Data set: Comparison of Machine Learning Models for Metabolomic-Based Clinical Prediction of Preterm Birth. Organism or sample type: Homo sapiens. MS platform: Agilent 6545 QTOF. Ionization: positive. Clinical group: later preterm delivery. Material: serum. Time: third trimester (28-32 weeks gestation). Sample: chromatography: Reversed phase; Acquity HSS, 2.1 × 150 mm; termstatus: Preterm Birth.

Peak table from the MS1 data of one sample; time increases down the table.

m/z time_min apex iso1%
311.123 2.89 7.0e2 -
319.138 2.89 6.2e2 -
167.068 2.89 3.2e3 -
212.127 2.89 1.3e3 -
61.007 2.89 1.2e3 -
228.085 2.89 9.7e2 -
437.310 2.89 7.8e2 -
342.155 2.90 7.8e2 -
200.071 2.90 9.8e2 -
302.146 2.91 1.9e3 14
233.099 2.91 8.0e2 -
222.079 2.92 3.7e3 11
259.074 2.92 1.3e3 -
184.169 2.93 9.6e2 -
223.143 2.93 6.6e2 -
164.068 2.95 3.0e3 -
233.076 2.95 1.2e3 -
219.054 2.95 1.4e3 -
212.148 2.95 1.3e3 -
87.028 2.95 6.6e2 -
117.540 2.96 8.5e2 -
125.107 2.96 8.2e2 -
239.137 2.96 3.3e3 -
296.064 2.96 6.6e2 -
181.047 2.97 1.3e3 -
379.710 2.97 9.0e2 45
138.053 2.97 2.9e3 -
116.071 2.97 2.0e3 -
255.083 2.98 1.4e3 -
212.127 2.98 1.2e3 -
273.093 2.98 9.9e2 -
155.068 2.98 7.3e2 -
242.099 2.99 1.2e3 -
228.120 2.99 2.6e3 -
180.062 3.00 1.7e3 -
231.083 3.00 3.9e3 12
437.310 3.00 1.7e3 -
223.107 3.00 6.8e2 -
178.122 3.01 7.7e2 -
395.177 3.01 7.0e2 -
249.063 3.01 6.7e2 -
249.159 3.01 6.3e2 -
195.063 3.02 2.0e3 -
147.030 3.02 1.9e3 -
214.143 3.02 9.0e2 -
289.124 3.02 6.7e2 -
203.088 3.02 1.3e3 -
121.520 3.02 6.8e2 -
218.138 3.04 2.3e3 -
111.043 3.04 6.1e2 -
231.119 3.04 8.9e2 -
167.067 3.05 2.0e3 -
192.062 3.05 9.3e2 -
238.107 3.06 2.6e3 -
168.063 3.06 4.0e3 -
170.081 3.06 1.1e3 -
254.135 3.06 7.3e2 -
257.098 3.07 3.9e3 12
170.117 3.07 2.1e3 -
201.073 3.07 2.0e3 -
171.098 3.07 1.9e3 -
254.099 3.07 6.9e2 -
268.115 3.07 3.2e3 13
156.037 3.07 2.0e3 14
176.073 3.07 1.6e3 -
107.967 3.07 1.4e3 -
247.128 3.07 1.3e3 -
227.052 3.07 1.1e3 -
334.111 3.07 1.0e3 -
131.027 3.07 7.8e2 -
225.035 3.08 2.9e3 -
451.104 3.08 2.7e3 21
339.027 3.08 2.2e3 -
288.030 3.08 1.9e3 -
90.976 3.08 1.7e3 -
203.053 3.08 1.3e3 -
200.045 3.08 1.2e3 -
293.146 3.08 1.2e3 -
343.097 3.08 1.1e3 -
261.012 3.08 1.1e3 -
409.242 3.08 7.2e2 -
257.121 3.08 7.1e2 -
405.098 3.08 6.9e2 -
110.013 3.09 3.8e3 -
279.130 3.09 1.9e3 -
138.512 3.09 1.2e3 -
159.026 3.09 9.3e2 -
506.245 3.09 8.4e2 -
320.163 3.09 7.8e2 -
138.065 3.09 6.5e2 -
229.069 3.09 4.0e3 10
185.078 3.09 2.1e3 -
265.023 3.09 2.0e3 -
337.172 3.09 1.3e3 -
169.096 3.09 1.2e3 -
163.034 3.09 1.1e3 -
239.088 3.09 8.4e2 -
144.101 3.10 1.1e3 -
261.121 3.10 3.4e3 -
184.094 3.10 8.8e2 -
387.198 3.10 8.1e2 -
319.162 3.11 4.1e3 -
201.109 3.11 1.5e3 -
225.109 3.11 7.6e2 -
186.112 3.11 7.2e2 -
230.112 3.11 6.1e2 -
165.052 3.12 7.3e2 -
199.094 3.12 3.2e3 11
172.133 3.12 3.1e3 11
200.127 3.13 7.2e2 -
251.055 3.14 1.7e3 -
282.130 3.14 6.3e2 -
107.541 3.15 1.1e3 -
212.091 3.15 7.3e2 -
224.089 3.15 1.3e3 -
204.159 3.15 7.1e2 -
144.080 3.15 6.3e2 -
219.053 3.16 3.1e3 -
87.028 3.16 1.1e3 -
300.133 3.17 2.1e3 -
173.080 3.17 1.4e3 -
183.072 3.17 1.5e3 -
227.138 3.18 4.2e3 13
207.023 3.18 1.1e3 -
210.074 3.18 6.1e2 -
149.057 3.18 6.3e2 -
168.099 3.19 1.3e3 -
146.117 3.20 2.9e3 -
287.109 3.20 1.7e3 -
100.112 3.20 1.4e3 -
126.054 3.20 9.4e2 -
211.093 3.21 2.8e3 -
126.091 3.21 1.2e3 -
247.115 3.21 1.7e3 -
101.950 3.21 1.3e3 -
84.960 3.22 3.1e3 -
183.063 3.22 2.5e3 -
208.094 3.22 2.2e3 -
221.090 3.22 1.2e3 -
108.044 3.22 6.8e2 -
231.082 3.22 7.1e2 -
142.086 3.22 6.7e2 -
279.099 3.22 6.4e2 -
162.052 3.23 8.4e2 -
174.052 3.24 9.7e2 -
165.052 3.24 7.6e2 -
214.143 3.25 3.3e3 15
143.070 3.25 1.5e3 -
152.070 3.25 1.3e3 -
334.172 3.25 8.7e2 -
229.104 3.26 3.7e3 -
229.153 3.26 7.7e2 -
182.138 3.26 7.0e2 -
290.146 3.26 6.1e2 -
165.112 3.26 3.7e3 -
169.017 3.26 1.3e3 -
249.064 3.26 1.1e3 -
102.033 3.26 8.8e2 -
103.075 3.26 6.7e2 -
491.655 3.27 4.6e3 43
201.073 3.27 3.4e3 -
276.143 3.27 2.4e3 16
472.682 3.27 2.4e3 45
257.098 3.27 1.9e3 -
175.034 3.27 1.8e3 -
140.107 3.27 1.0e3 -
255.083 3.27 7.8e2 -
966.338 3.27 2.8e3 36
944.356 3.27 2.2e3 40
283.164 3.27 1.5e3 -
169.083 3.28 4.6e3 8
323.156 3.28 3.6e3 17
244.128 3.28 1.2e3 -
153.052 3.28 1.2e3 -
335.156 3.28 1.1e3 -
105.525 3.28 6.3e2 -
256.115 3.28 1.6e3 -
506.245 3.28 9.8e2 -
164.068 3.28 8.5e2 -
189.075 3.29 1.0e3 -
273.130 3.30 1.6e3 -
258.169 3.31 1.9e3 19
250.104 3.31 1.7e3 -
196.094 3.31 8.3e2 -
222.111 3.31 8.1e2 -
191.092 3.31 3.2e3 16
197.128 3.32 8.9e2 -
582.297 3.32 8.8e2 -
225.073 3.32 2.6e3 -
199.058 3.33 1.5e3 -
145.086 3.34 6.7e2 -
368.152 3.35 8.4e2 -
349.138 3.35 6.5e2 -
139.073 3.36 6.8e2 -
173.018 3.36 6.4e2 -
127.074 3.36 2.7e3 -
207.060 3.36 2.6e3 -
245.098 3.36 1.5e3 -
247.048 3.36 1.2e3 -
275.085 3.37 2.7e3 -
